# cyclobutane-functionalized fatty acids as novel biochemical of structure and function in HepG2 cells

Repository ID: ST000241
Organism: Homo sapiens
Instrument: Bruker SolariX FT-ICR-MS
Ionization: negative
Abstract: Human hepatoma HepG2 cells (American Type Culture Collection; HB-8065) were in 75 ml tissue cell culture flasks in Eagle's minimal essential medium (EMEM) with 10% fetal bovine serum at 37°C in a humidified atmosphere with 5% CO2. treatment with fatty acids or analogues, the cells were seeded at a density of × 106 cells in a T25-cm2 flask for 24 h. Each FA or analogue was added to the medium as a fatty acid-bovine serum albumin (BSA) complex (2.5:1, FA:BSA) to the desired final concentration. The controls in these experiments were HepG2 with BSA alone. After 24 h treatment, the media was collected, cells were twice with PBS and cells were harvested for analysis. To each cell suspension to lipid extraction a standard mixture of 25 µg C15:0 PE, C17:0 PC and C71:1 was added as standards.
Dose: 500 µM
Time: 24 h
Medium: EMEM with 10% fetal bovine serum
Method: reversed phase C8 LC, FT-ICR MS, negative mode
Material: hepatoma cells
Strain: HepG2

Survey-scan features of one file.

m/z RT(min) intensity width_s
851.505 22.12 3.3e5 8
820.549 22.15 7.2e5 27
719.518 22.26 2.2e5 20
828.554 22.27 5.3e5 19
877.519 22.29 5.8e5 11
805.558 22.33 1.5e6 44
927.532 22.33 5.7e5 9
804.575 22.39 2.4e5 46
830.548 22.40 2.0e5 32
268.202 22.40 1.9e5 40
804.555 22.42 3.0e6 44
875.503 22.42 3.0e5 9
830.569 22.45 2.1e6 38
905.549 22.46 2.3e5 16
832.572 22.49 3.0e5 26
745.532 22.49 2.3e5 31
779.544 22.51 2.9e5 24
851.505 22.52 3.2e5 10
671.067 22.52 1.9e5 37
804.535 22.54 2.6e5 41
778.541 22.57 6.0e5 32
806.555 22.60 3.3e5 32
826.538 22.66 3.9e5 12
878.523 22.69 2.0e5 19
827.541 22.70 2.5e5 13
877.519 22.75 3.6e5 14
832.527 22.79 3.4e5 9
751.555 22.81 6.4e5 21
768.544 22.87 2.1e5 13
828.554 22.88 1.2e6 20
752.558 22.90 4.4e5 15
903.533 22.91 3.3e5 11
830.548 22.97 1.9e5 6
929.547 22.99 4.0e5 8
766.528 22.99 3.5e5 13
749.539 23.00 9.3e5 20
832.573 23.00 2.5e5 28
879.535 23.02 1.3e6 9
753.570 23.03 6.1e5 12
808.528 23.14 3.6e5 7
